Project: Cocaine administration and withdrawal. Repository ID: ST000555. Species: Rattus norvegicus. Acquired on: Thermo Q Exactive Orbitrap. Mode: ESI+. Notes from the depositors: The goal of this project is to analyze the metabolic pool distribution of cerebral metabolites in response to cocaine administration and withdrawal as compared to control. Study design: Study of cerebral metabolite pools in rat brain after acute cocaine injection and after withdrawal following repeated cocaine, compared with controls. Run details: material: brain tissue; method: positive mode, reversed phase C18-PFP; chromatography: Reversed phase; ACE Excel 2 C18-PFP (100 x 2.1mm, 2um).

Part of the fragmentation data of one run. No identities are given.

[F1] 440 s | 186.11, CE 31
mz,intensity
170.01,100
169.02,100
167.07,56
168.26,35
110.20,30
123.17,21
142.91,19
120.10,14
151.14,13
139.13,13
95.04,11
157.10,11
104.12,9
77.14,9
140.12,6
149.22,5
138.23,4
111.17,4
158.13,3
126.14,3
100.12,3

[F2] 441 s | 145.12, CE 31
mz,intensity
127.01,100
99.11,26
85.15,26
102.05,8
98.26,5

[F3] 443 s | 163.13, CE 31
mz,intensity
107.07,100
89.09,30
145.09,29
146.05,25
132.01,19
117.08,17
119.00,16
134.00,11
135.04,9
101.07,8
143.99,7
118.06,6
131.14,6
147.16,5
121.21,4
127.11,4
105.16,3
116.17,3

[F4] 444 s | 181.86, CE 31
mz,intensity
134.16,100
133.15,47
135.13,40
164.01,30
163.17,16
154.12,8
136.12,7
162.08,5
149.02,4
153.13,4

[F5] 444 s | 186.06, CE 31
mz,intensity
170.10,100
169.06,91
167.08,66
168.24,42
110.10,34
123.19,17
157.09,15
151.16,14
143.09,14
139.10,13
120.11,13
104.02,10
95.09,8
140.18,7
149.06,6
77.06,5
111.12,5
138.11,4
158.15,4
142.33,4
153.14,4
150.33,3

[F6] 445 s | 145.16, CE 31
mz,intensity
127.00,100
85.15,28
99.17,26
101.98,6
98.11,3

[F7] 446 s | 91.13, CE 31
mz,intensity
73.07,100
72.24,11
74.15,4
61.80,4

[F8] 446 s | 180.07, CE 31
mz,intensity
163.06,100
134.12,88
133.13,86
162.08,68
150.89,56
152.04,37
135.11,25
161.15,23
146.98,14
132.30,10
137.08,8
148.06,7
144.92,5
138.14,5
105.13,4
121.19,4
123.26,4
120.25,3

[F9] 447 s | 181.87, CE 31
mz,intensity
134.17,100
133.15,52
135.13,43
164.04,26
163.10,13
154.17,7
136.15,7
149.06,5
153.14,3

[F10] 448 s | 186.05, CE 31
mz,intensity
170.03,100
169.06,96
167.07,71
110.08,37
168.26,35
123.14,19
143.07,16
120.07,14
157.09,13
139.17,13
151.08,11
104.14,11
95.10,9
140.11,8
77.17,7
149.12,7
111.18,5
153.09,4
125.10,4
158.09,4
141.11,4
126.18,4
138.21,3
142.40,3
150.29,3

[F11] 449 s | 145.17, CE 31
mz,intensity
127.02,100
85.13,35
99.10,25
101.98,6
98.26,4
103.13,3

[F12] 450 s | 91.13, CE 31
mz,intensity
73.15,100
72.11,13
62.39,5
59.13,4

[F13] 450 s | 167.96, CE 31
mz,intensity
150.06,100
149.06,48
121.11,35
139.09,24
140.19,22
151.13,18
122.26,14
125.11,12
107.16,10
123.14,9
134.95,8
124.13,7
109.17,5
105.15,5
126.17,5
136.11,4
111.11,4
